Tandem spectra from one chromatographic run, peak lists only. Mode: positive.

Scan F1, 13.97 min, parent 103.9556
62.9288 100
60.0806 56
58.0649 38
60.9575 6

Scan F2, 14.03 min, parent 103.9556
62.9288 100
60.0806 48
58.0649 46

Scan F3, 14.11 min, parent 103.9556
62.9288 100
60.0806 48
58.0649 28

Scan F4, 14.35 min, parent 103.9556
62.9289 100
60.0806 51
58.0650 36

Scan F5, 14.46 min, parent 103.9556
62.9288 100
60.0806 60
58.0650 36

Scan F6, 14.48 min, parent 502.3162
372.2173 100
354.2068 96
272.1288 42
346.1646 28
326.2116 22
400.2489 20
374.1968 17
382.2386 14
300.1234 14
345.1571 13
456.2752 13
427.2363 12
346.2036 9
318.1704 9

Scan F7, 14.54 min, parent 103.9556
62.9293 100
60.0809 54
58.0654 28
52.9970 5

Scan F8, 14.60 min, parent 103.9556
62.9288 100
60.0806 66
58.0650 40

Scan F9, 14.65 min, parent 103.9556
62.9288 100
60.0806 67
58.0649 33

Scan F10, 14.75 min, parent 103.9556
62.9288 100
60.0806 62
58.0650 34

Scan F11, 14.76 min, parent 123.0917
123.0914 100
82.0649 29
81.0696 7
55.0541 6
79.0540 6
67.0414 6
80.0573 6
67.0540 4
80.0492 3
108.0680 2
53.0384 2
65.0385 2
108.0762 2
55.0570 1

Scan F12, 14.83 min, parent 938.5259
237.1126 100
209.1174 57
163.1110 10
181.0506 9
219.1015 8
182.0641 7
467.7297 7
293.1765 7
249.1074 7
259.1464 6
155.0127 5

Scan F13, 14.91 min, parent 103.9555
62.9288 100
60.0805 68
58.0649 31

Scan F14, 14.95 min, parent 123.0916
123.0922 100
82.0654 30
81.0701 8
55.0544 8
79.0545 7
80.0579 6
67.0544 4
67.0418 4
80.0497 4
108.0685 3
65.0387 2
53.0388 2
108.0766 2
95.0494 2

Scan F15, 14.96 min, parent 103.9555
62.9288 100
60.0806 93
58.0649 46

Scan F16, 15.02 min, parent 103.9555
62.9288 100
60.0805 85
58.0649 38

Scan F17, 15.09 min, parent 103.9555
62.9288 100
60.0806 79
58.0649 36

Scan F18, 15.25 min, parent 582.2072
282.2793 100
299.3059 28
281.2958 26
97.0349 2

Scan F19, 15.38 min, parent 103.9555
60.0806 100
62.9288 97
58.0649 39
56.0496 7

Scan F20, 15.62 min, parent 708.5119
495.2654 100
551.3275 41
439.2030 28
607.3895 7
383.1410 6

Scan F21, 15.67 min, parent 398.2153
81.0182 100
194.1151 38
115.9639 31
94.0260 30
150.0889 24
149.0232 11
192.1005 10
108.0417 9
210.1103 8
122.0578 8
89.0593 8
213.0742 5
164.1505 5
148.0136 5

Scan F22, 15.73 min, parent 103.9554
60.0806 100
62.9288 92
58.0649 26
56.0496 7

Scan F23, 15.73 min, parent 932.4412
119.0853 100
393.1461 92
511.2234 50
557.1840 38
433.1769 27
439.1063 21
361.0591 21
493.2129 20
117.0097 19
181.0260 17
479.1368 16
215.0470 15
237.1127 10
333.1239 10

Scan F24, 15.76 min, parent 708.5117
495.2775 100
551.3412 39
439.2141 27
607.4053 8
495.1899 5
383.1499 4
495.1497 3

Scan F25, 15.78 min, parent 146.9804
64.9275 100
105.9544 13
123.9651 6
79.0545 4

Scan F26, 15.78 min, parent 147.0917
64.9274 100
105.9543 13
147.0926 11
123.9650 6
79.0545 3

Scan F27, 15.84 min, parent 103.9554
60.0806 100
62.9288 89
58.0650 28
56.0493 6

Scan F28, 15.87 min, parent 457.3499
457.3509 100
275.1122 13
345.1619 11
401.2214 9
81.0695 7
227.1360 5

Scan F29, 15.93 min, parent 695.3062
517.2240 100
563.2664 67
518.2270 62
607.2565 39
589.2454 31
621.2680 27
649.2655 20
515.2045 11
463.2466 10
506.1929 8
435.2163 8
564.2720 7
636.2876 7
590.2552 7

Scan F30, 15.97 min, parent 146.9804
64.9271 100
105.9537 12
123.9643 6
79.0540 4

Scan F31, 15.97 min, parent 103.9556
60.0806 100
62.9289 94
58.0650 36
56.0493 6

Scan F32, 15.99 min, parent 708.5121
495.2741 100
551.3380 40
439.2109 26
607.4009 7
383.1482 5
495.1895 3
495.1517 3

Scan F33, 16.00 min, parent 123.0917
123.0915 100
82.0650 32
80.0574 6
55.0541 5
67.0415 5
79.0540 4
81.0697 3
108.0680 3
80.0492 3
67.0541 2
65.0384 2
53.0385 2
108.0764 2
54.0419 1

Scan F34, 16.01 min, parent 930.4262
119.0855 100
689.2438 51
649.2118 37
571.1657 28
807.3206 17
729.2756 16
377.0567 14
611.1966 13
767.2919 11
495.1348 7
311.2954 7
531.1360 7
455.1016 6
493.1169 4

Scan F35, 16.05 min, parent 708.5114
495.2738 100
551.3376 39
439.2111 24
607.4010 9
383.1475 5
495.1884 3
495.1515 2

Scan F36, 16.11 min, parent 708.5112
495.2741 100
551.3377 38
439.2112 26
607.4001 7
383.1479 4
495.1894 3
495.1486 2

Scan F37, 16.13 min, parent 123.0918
123.0923 100
82.0654 33
67.0419 5
80.0579 5
55.0544 5
79.0545 4
108.0686 3
81.0702 3
67.0545 3
80.0498 2
65.0388 2
108.0768 2
53.0389 1
106.0654 1

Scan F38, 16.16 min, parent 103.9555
60.0806 100
62.9288 66
58.0649 24
59.0729 4

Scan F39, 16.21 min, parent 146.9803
64.9275 100
123.9651 11
105.9543 8
79.0545 4

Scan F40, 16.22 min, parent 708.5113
495.2774 100
551.3411 40
439.2138 25
607.4056 7
495.1892 5
383.1501 5
495.1523 3

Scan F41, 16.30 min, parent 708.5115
495.2775 100
551.3412 42
439.2139 24
607.4051 6
495.1892 5
383.1500 4
495.1519 3

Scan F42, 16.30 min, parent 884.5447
545.2168 100
547.2323 56
605.2378 50
533.2170 42
606.2455 32
473.1963 25
474.2042 19
517.2218 12
506.2300 8
574.2194 8
546.2241 8
534.2264 6
530.2302 6
500.2199 5

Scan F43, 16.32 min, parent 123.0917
123.0923 100
82.0654 32
80.0578 5
55.0544 5
67.0419 5
79.0545 4
81.0702 3
80.0497 3
108.0686 2
67.0545 2
65.0388 2
108.0767 2
53.0388 1
54.0420 1

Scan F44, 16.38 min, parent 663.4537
495.2666 100
439.2042 51
383.1418 15
551.3290 13
327.0783 3

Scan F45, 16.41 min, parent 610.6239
310.3131 100
282.2817 95
281.2978 23
299.3083 23
327.3397 20
309.3293 20

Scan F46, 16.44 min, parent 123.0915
123.0914 100
82.0648 32
67.0414 5
55.0541 5
80.0573 4
79.0540 4
80.0491 2
81.0696 2
108.0680 2
67.0540 2
108.0762 2
65.0383 1
53.0385 1
106.0650 1

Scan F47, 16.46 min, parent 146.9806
64.9270 100
123.9642 10
105.9536 8
79.0540 4

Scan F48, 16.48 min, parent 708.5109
495.2739 100
551.3377 41
439.2111 25
607.4015 7
383.1478 4
89.0608 4
495.1887 4
495.1479 2

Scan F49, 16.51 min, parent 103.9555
60.0805 100
62.9288 42
58.0649 25
59.0728 7

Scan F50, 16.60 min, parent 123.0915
123.0914 100
82.0649 30
80.0573 5
67.0414 5
79.0540 4
55.0541 4
81.0696 3
67.0540 2
108.0681 2
108.0763 2
80.0492 2
65.0383 2
53.0384 1
107.0684 1

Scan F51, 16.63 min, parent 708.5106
495.2735 100
551.3374 39
439.2106 25
607.4011 7
383.1476 5
89.0608 4
495.1880 3
133.0878 2
495.1480 2

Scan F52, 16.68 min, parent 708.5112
495.2737 100
551.3376 44
439.2108 26
607.4010 7
383.1475 4
89.0608 4
495.1887 3
495.1474 3

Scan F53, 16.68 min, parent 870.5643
592.2677 100
531.2385 84
533.2542 73
519.2386 70
459.2177 58
591.2597 40
460.2256 27
492.2515 22
520.2463 17
532.2462 14
560.2421 12
577.2438 11
503.2433 8
505.2242 8

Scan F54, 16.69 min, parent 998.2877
285.0100 100
359.0281 73
355.0696 72
299.0619 61
356.0704 43
360.0287 39
149.0445 37
286.0105 33
341.0174 30
281.0511 29
268.9785 27
225.0431 24
300.0626 24
223.0636 18

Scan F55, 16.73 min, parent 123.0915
123.0923 100
82.0655 32
80.0579 7
67.0419 6
79.0545 5
55.0545 5
67.0545 3
81.0702 3
108.0771 3
80.0497 2
65.0388 2
53.0388 2
108.0685 2
54.0421 1

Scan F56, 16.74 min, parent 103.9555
60.0806 100
62.9289 46
58.0650 22
59.0729 5

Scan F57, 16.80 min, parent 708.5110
495.2738 100
551.3375 38
439.2109 25
607.4016 7
383.1465 4
495.1887 3
89.0608 3
495.1475 2
133.0881 2

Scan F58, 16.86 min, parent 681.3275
496.2701 100
593.2772 82
552.3322 48
495.2671 45
549.2863 37
503.2433 32
440.2077 17
551.3309 15
439.2033 11
504.2467 11
608.3895 10
575.2681 9
607.2911 7
635.2879 7

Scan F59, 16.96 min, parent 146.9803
64.9270 100
105.9536 13
123.9641 7
79.0540 4

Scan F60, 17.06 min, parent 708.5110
495.2739 100
551.3377 41
439.2112 25
607.4017 7
383.1471 5
495.1891 3
495.1476 2

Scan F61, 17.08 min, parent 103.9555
60.0806 100
62.9288 31
58.0649 21
59.0728 5

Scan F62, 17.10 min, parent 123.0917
123.0915 100
82.0649 32
80.0573 7
67.0415 5
55.0541 4
79.0540 4
108.0762 3
81.0697 3
65.0384 2
80.0492 2
67.0540 2
108.0681 2
53.0384 2
107.0682 1

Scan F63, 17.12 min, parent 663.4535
495.2648 100
439.2026 49
551.3270 14
383.1403 13
327.0763 3

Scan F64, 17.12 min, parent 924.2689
285.0104 100
355.0699 98
359.0285 91
299.0623 65
341.0182 35
281.0521 34
149.0449 30
268.9790 26
225.0434 24
223.0639 21
167.0557 10
303.0204 9
324.9872 9
227.0225 7

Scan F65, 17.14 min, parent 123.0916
123.0914 100
82.0649 32
80.0573 7
67.0414 5
79.0540 5
55.0541 4
81.0696 3
108.0680 3
108.0762 3
80.0492 3
65.0383 2
67.0540 2
53.0384 2
107.0684 1

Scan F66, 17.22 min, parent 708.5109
495.2738 100
551.3376 39
439.2108 24
607.4011 7
383.1476 5
495.1880 3
495.1494 3

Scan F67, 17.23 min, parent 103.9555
60.0810 100
62.9293 30
58.0653 22
66.9733 4

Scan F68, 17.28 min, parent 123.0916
123.0922 100
82.0654 31
80.0579 7
67.0419 5
79.0545 5
55.0545 4
108.0769 3
80.0498 3
67.0544 2
81.0702 2
108.0688 2
53.0389 2
65.0389 1
107.0692 1

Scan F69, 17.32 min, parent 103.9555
60.0806 100
58.0650 19
62.9288 18
59.0730 6

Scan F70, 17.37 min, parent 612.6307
311.3149 100
283.2834 96
282.2801 58
312.3175 57
284.2863 48
357.0687 48
310.3129 35
285.0105 35
287.0084 30
221.0847 24
355.0701 23
328.3401 22
91.0572 21
149.0448 21

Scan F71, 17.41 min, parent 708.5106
495.2738 100
551.3376 39
439.2108 25
607.4005 8
383.1477 4
495.1883 3
495.1491 2

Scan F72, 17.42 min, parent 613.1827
91.0571 100
358.0685 84
357.0686 78
239.0953 70
287.0079 64
301.0597 63
240.0957 63
285.0103 62
286.0110 60
356.0706 60
241.0929 51
167.0553 48
299.0621 46
300.0627 39

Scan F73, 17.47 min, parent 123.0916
123.0916 100
82.0650 32
80.0574 8
67.0415 6
79.0541 4
55.0542 4
108.0762 3
67.0541 2
81.0698 2
80.0493 2
108.0680 2
65.0385 2
53.0385 1
54.0419 1

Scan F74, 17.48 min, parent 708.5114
495.2745 100
551.3386 40
439.2114 27
607.4009 8
383.1473 4
495.1887 3
495.1487 3

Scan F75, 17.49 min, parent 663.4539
495.2652 100
439.2030 50
383.1406 14
551.3272 12
327.0782 3
136.0615 2
663.4591 2

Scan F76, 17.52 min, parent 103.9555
60.0806 100
62.9288 27
58.0649 21
77.8820 4

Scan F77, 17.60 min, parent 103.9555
60.0806 100
62.9289 24
58.0650 24
58.9535 5

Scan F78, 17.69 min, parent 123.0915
123.0914 100
82.0649 31
80.0573 7
67.0414 5
79.0539 5
55.0541 4
108.0762 3
65.0384 2
67.0540 2
108.0679 2
80.0492 2
81.0696 2
53.0384 2
107.0682 1

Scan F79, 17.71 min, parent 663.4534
495.2650 100
439.2024 47
383.1404 14
551.3279 10
327.0769 3

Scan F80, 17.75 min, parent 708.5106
496.2776 100
495.2737 47
552.3414 45
440.2139 22
439.2108 15
551.3380 12
608.4052 9
384.1491 5
383.1474 4
496.1876 2
89.0604 2

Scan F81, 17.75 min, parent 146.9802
64.9270 100
105.9536 13
123.9642 7
79.0540 5

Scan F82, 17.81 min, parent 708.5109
495.2738 100
551.3376 39
439.2109 25
607.4013 7
383.1475 5
495.1887 3
495.1474 2

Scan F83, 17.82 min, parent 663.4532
495.2653 100
439.2029 48
383.1407 14
551.3278 13
327.0784 3

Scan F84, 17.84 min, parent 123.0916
123.0922 100
82.0654 35
80.0578 8
67.0419 5
55.0544 5
79.0544 5
108.0768 3
67.0544 3
80.0498 2
81.0702 2
65.0388 2
53.0388 2
108.0687 1
54.0421 1

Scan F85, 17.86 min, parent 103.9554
60.0805 100
62.9288 23
58.0649 18
59.0724 5

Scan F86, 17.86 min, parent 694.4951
495.2654 100
551.3278 39
439.2031 24
607.3913 6
383.1396 4
89.0591 3

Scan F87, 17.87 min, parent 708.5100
495.2737 100
551.3375 37
439.2108 25
607.4002 7
383.1472 4
495.1882 3
495.1485 2

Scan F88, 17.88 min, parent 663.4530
495.2656 100
439.2032 51
383.1407 14
551.3278 13
327.0778 3

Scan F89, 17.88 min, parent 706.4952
495.2741 100
551.3380 35
439.2112 27
607.4011 6
383.1477 5
495.1883 3
495.1487 3

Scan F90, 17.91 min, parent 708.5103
495.2735 100
551.3373 39
439.2107 25
607.4014 9
383.1469 4
495.1877 3
495.1484 2

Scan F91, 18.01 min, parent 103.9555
60.0806 100
62.9289 32
58.0650 26

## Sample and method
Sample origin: Piper
MS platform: Orbitrap ID-X
Preparation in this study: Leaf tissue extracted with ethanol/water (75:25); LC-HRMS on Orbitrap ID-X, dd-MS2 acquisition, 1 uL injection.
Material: leaf
Method: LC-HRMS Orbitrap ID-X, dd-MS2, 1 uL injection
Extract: ethanol/water 75:25
Data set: Piper Plants LC-HRMS Screening
MassIVE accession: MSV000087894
